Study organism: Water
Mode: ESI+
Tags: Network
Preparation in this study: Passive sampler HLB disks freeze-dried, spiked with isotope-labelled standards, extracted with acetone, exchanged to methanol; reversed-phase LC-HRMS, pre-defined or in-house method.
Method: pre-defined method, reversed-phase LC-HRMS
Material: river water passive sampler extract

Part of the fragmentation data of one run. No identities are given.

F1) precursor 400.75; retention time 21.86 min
89.0583:61 95.0813:28 164.9154:67 164.9190:75 164.9226:78 164.9262:30 184.8892:54 283.2495:34 283.2565:95 283.2613:81 283.2707:80 283.2754:29 284.2686:29 301.1365:32 311.2939:100 311.2989:96 312.2978:29 327.0756:31 327.0807:53 373.2253:31 385.2287:37 393.2856:67 393.2939:93 393.3050:53 393.3106:43 394.3023:37 399.1648:30 399.1732:32

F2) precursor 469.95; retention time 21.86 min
89.0570:12 133.0836:17 164.9154:7 177.1085:5 239.1474:4 283.1715:15 443.3302:100 444.3358:22 445.3454:4 459.1764:4 459.2906:7 459.3087:13 460.3051:4

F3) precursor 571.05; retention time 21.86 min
89.0570:27 133.0836:38 164.9172:19 177.1104:16 184.8873:11 327.1975:40 371.2156:11 526.4217:11 531.2220:13 531.2479:13 531.3483:14 531.3839:100 532.3875:39 533.3986:10 547.3652:65 548.3575:29 549.3508:13

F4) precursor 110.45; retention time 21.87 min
51.0210:17 53.0380:14 55.0149:6 55.0180:8 55.0534:53 57.0322:9 57.0683:7 58.0641:100 59.0708:25 62.9274:47 64.9230:8 64.9252:11 65.0373:32 66.0328:11 67.0519:39 69.0437:10 69.0682:8 77.0370:34 77.0394:25 79.0534:24 80.9721:27 81.0682:11 83.0839:6 86.0947:6 91.0526:39 93.0431:19 103.9535:7 105.0672:6

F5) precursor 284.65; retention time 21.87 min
55.0534:4 57.0661:6 57.0693:7 57.0714:6 69.0705:5 83.0839:6 89.0583:100 90.0600:5 90.0627:3 93.0675:3 95.0813:3 95.0840:3 95.0881:4 121.0989:4 133.0836:31 149.0210:5 149.0262:4 164.9172:5 164.9208:3 177.1104:6 201.0419:6 201.0459:5 201.0499:7 250.9628:4 250.9673:4 266.9939:4 279.0901:5 279.0948:7

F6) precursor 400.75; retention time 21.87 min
89.0596:35 121.0989:35 133.0820:28 164.9172:66 180.8930:31 184.8854:30 283.2613:100 301.1414:25 311.2964:82 327.0807:27 373.2117:26 393.2995:84 399.1788:33 399.2153:26

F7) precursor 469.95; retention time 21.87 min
89.0583:57 133.0852:54 134.0847:4 164.9190:7 177.1104:19 195.1188:4 195.1247:4 239.1474:29 283.1739:94 284.1764:9 284.1811:9 311.2865:4 311.2914:4 311.2964:4 443.1972:4 443.2948:4 443.3095:8 443.3332:100 443.3391:91 444.3358:24 444.3417:21 455.3100:4 459.1824:6 459.2967:9 459.3057:10 459.3117:11 465.3759:7 465.3849:4

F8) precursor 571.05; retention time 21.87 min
89.0583:46 133.0820:68 164.9208:21 177.1104:32 180.8930:14 327.2025:72 371.2319:23 415.2486:26 526.4282:17 531.2447:19 531.3774:100 532.3842:28 533.3661:13 547.2306:12 547.3619:77 548.3575:28 549.3541:14

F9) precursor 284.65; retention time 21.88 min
55.0524:3 57.0683:8 57.0715:4 69.0670:3 81.0682:3 88.0767:4 89.0583:100 90.0587:4 95.0827:4 107.0826:3 109.0996:3 121.1020:3 133.0771:7 133.0836:37 177.1123:6 200.1949:3 200.2009:4 200.2048:3 201.0400:5 201.0439:6 250.9651:3 266.9939:3 266.9985:3 279.0855:6 279.0902:7 282.2817:4

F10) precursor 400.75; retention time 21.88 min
89.0570:53 96.9189:25 133.0820:45 133.0869:38 164.9190:55 164.9262:32 180.8968:30 184.8835:21 184.8873:22 186.9143:21 283.2566:100 283.2661:54 284.2640:23 301.1366:23 311.2890:85 311.2940:66 311.2990:72 312.3029:22 327.0732:23 327.0782:31 385.2950:26 391.2338:35 393.2829:33 393.2885:41 393.2940:63 393.3051:54 393.3107:25 399.1733:28

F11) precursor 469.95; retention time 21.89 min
89.0583:13 89.0610:9 133.0852:12 133.0901:7 164.9208:8 177.1086:5 180.8930:4 239.1496:5 283.1692:9 283.1763:12 311.2890:4 443.3156:12 443.3274:79 443.3363:100 444.3181:6 444.3418:28 444.3536:13 444.4040:3 445.3248:4 445.3396:4 445.3455:4 459.1735:6 459.1825:5 459.2848:4 459.2938:6 459.3088:10 460.3082:5 460.3173:5

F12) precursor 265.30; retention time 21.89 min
57.0683:23 81.0682:7 88.0741:7 158.1484:8 158.1519:8 212.0260:7 213.0350:53 214.0381:10 214.0442:7 225.0362:19 226.0376:9 226.0440:13 239.0476:7 239.0520:10 240.0514:11 240.0558:12 240.0623:12 241.0660:100 241.0704:87 242.0675:16 242.0719:22 243.0557:7 253.0644:8 256.2589:25 256.2634:30 256.2746:10 256.2971:7 257.2621:7

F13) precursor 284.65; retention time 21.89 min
55.0513:4 57.0672:4 57.0693:4 71.0835:4 81.0669:3 89.0570:100 89.0597:91 90.0600:3 133.0836:27 133.0949:5 134.0896:3 164.9154:4 164.9190:5 177.1104:3 200.1989:3 201.0439:7 250.9629:4 266.9985:3 279.0902:6

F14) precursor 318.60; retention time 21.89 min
57.0672:3 57.0693:4 60.0784:8 60.0817:3 89.0570:8 89.0597:7 89.0623:5 133.0836:5 161.0943:4 161.0997:3 312.3624:100 313.3606:21 313.3680:17

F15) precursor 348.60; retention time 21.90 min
57.0662:18 57.0683:32 69.0670:20 81.0682:19 83.0839:21 89.0570:44 89.0597:47 89.0623:21 95.0840:19 98.9820:22 98.9876:23 133.0836:20 133.0869:21 164.9154:25 164.9190:25 192.0971:19 192.1030:18 203.0453:19 203.0513:22 210.1089:100 210.1150:42 326.9665:22 327.0706:37 327.0807:45 327.0884:20 338.3315:19 338.3419:29 338.3470:18

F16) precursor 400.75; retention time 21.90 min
89.0597:26 164.9172:74 164.9244:53 180.8911:35 180.8949:38 184.8873:26 186.9085:28 283.2590:100 283.2661:62 284.2664:28 301.1464:28 311.2816:35 311.2915:90 311.2965:90 311.3039:50 312.2880:29 327.0706:32 327.0757:28 385.2316:27 393.2857:56 393.2912:53 393.2996:72 393.3079:40 394.2885:26 394.2969:28 399.1677:25 399.1733:39 399.1845:33

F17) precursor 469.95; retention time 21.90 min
89.0597:43 133.0836:38 164.9190:7 177.1086:12 180.8930:4 239.1431:8 283.1739:28 284.1764:5 311.2915:4 443.2151:4 443.3333:100 444.3329:19 445.3307:4 459.1795:9 459.3088:8 460.3082:4 461.3087:4

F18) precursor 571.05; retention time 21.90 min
89.0583:38 133.0852:54 164.9190:28 177.1104:20 180.8930:15 327.1950:29 342.7926:16 371.2238:19 515.2665:15 531.2416:26 531.3193:13 531.3807:100 532.3844:33 535.2094:16 547.2209:14 547.3621:55 548.3610:29 549.3674:14

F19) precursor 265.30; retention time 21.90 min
57.0672:9 57.0693:9 71.0823:6 88.0741:6 102.0884:5 184.0312:8 197.0393:5 212.0259:5 212.0300:6 213.0349:51 214.0380:11 225.0319:11 225.0361:10 226.0397:11 226.0439:8 239.0540:7 240.0513:9 240.0557:10 240.0600:11 240.0644:8 241.0681:100 242.0631:10 242.0696:15 253.0621:6 253.0710:5 256.2610:22 256.2948:5 257.2666:5

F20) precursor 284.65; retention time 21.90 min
55.0513:5 55.0545:6 57.0683:9 69.0682:6 71.0823:4 81.0694:4 83.0839:4 89.0583:100 90.0613:4 90.0640:4 102.0912:4 105.0686:4 133.0819:24 133.0852:31 133.0917:10 133.0949:4 164.9117:4 164.9190:7 164.9226:4 177.1104:4 200.1968:6 201.0419:8 201.0459:7 250.9650:4 250.9695:4 266.9984:5 279.0924:8 282.2769:6

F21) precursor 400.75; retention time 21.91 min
57.0683:30 89.0610:47 109.0981:31 133.0819:38 164.9171:72 184.8854:30 186.9085:29 283.2612:89 284.2663:29 301.1341:29 311.2939:91 327.0781:42 393.2967:100 399.1788:36

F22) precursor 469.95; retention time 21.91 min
89.0596:11 133.0836:11 164.9190:8 177.1104:4 180.9005:4 283.1786:14 311.2964:5 443.2061:4 443.3332:100 444.3328:21 445.3454:5 459.1884:10 459.3057:13

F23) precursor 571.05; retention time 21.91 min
89.0557:22 89.0610:18 133.0819:37 164.9208:23 177.1141:17 180.8892:15 184.8854:13 306.8491:13 327.1949:26 371.2264:25 515.2567:19 519.2476:12 531.2382:27 531.2770:15 531.3806:100 532.3842:20 547.2371:19 547.3619:52 548.3608:23 557.2161:12 559.2958:13 569.3836:12

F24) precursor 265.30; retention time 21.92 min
55.0513:5 57.0683:12 88.0728:5 102.0884:5 197.0373:7 212.0280:6 213.0369:51 214.0339:7 214.0401:6 225.0298:7 225.0361:11 226.0375:7 226.0439:11 239.0497:6 240.0535:9 240.0579:13 240.0622:10 241.0660:100 242.0609:6 242.0652:10 242.0696:12 243.0666:4 253.0643:6 253.0688:6 254.0702:5 254.0747:6 256.2521:5 256.2656:21

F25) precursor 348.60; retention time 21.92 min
57.0683:32 83.0839:29 89.0557:21 89.0583:43 97.1013:16 98.9820:27 98.9848:18 109.0996:21 133.0819:20 164.9135:33 164.9190:34 164.9262:20 180.8911:20 192.0990:30 203.0493:22 210.1068:100 210.1129:79 211.1112:19 324.3242:22 326.9613:17 326.9689:19 327.0756:40 327.0832:29 328.0792:17 337.2478:17 338.3366:34 338.3418:29 338.3495:27

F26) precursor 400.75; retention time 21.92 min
89.0557:56 89.0583:31 109.1025:31 133.0819:58 133.0852:55 149.0193:41 164.9208:100 164.9244:54 180.8892:27 180.8930:26 180.9005:33 184.8835:28 186.9066:27 186.9123:26 195.1188:38 283.2542:54 283.2589:83 283.2636:66 283.2730:33 301.1365:26 301.1438:28 311.2914:100 311.2988:87 312.2928:26 327.0730:35 327.0832:33 383.1870:37 393.2911:85

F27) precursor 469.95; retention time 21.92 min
89.0583:14 133.0852:15 164.9171:8 177.1122:8 180.8930:4 239.1474:5 283.1738:22 311.2939:9 443.2031:5 443.3332:100 444.3328:23 445.3365:5 459.1733:6 459.3087:11

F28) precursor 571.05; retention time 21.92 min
89.0583:27 133.0819:44 164.9171:73 180.8911:21 327.2025:31 515.2599:21 531.2349:25 531.2479:21 531.2543:41 531.3611:23 531.3708:52 531.3870:100 532.3810:27 532.3907:36 533.3823:23 535.2319:25 547.2239:21 547.2338:27 547.3323:22 547.3422:34 547.3521:68 547.3586:59 547.3652:72 547.3750:35 548.3575:20 548.3641:22 555.3024:20 559.2891:20

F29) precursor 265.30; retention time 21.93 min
57.0683:9 197.0413:5 212.0280:6 212.0321:4 213.0349:54 214.0319:5 214.0360:6 214.0401:6 225.0341:11 225.0383:12 226.0418:10 239.0476:5 239.0519:6 240.0579:15 241.0682:100 242.0697:15 242.0740:14 243.0601:4 243.0645:4 243.0688:4 253.0643:5 253.0710:4 254.0770:6 256.2521:6 256.2589:14 256.2634:16 256.2746:6 257.2666:5

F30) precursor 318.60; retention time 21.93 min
57.0683:4 60.0784:7 60.0806:6 89.0570:5 89.0596:4 133.0820:5 135.0422:3 161.0925:4 312.3326:4 312.3376:3 312.3624:100 313.3630:18 313.3680:18 314.3703:4
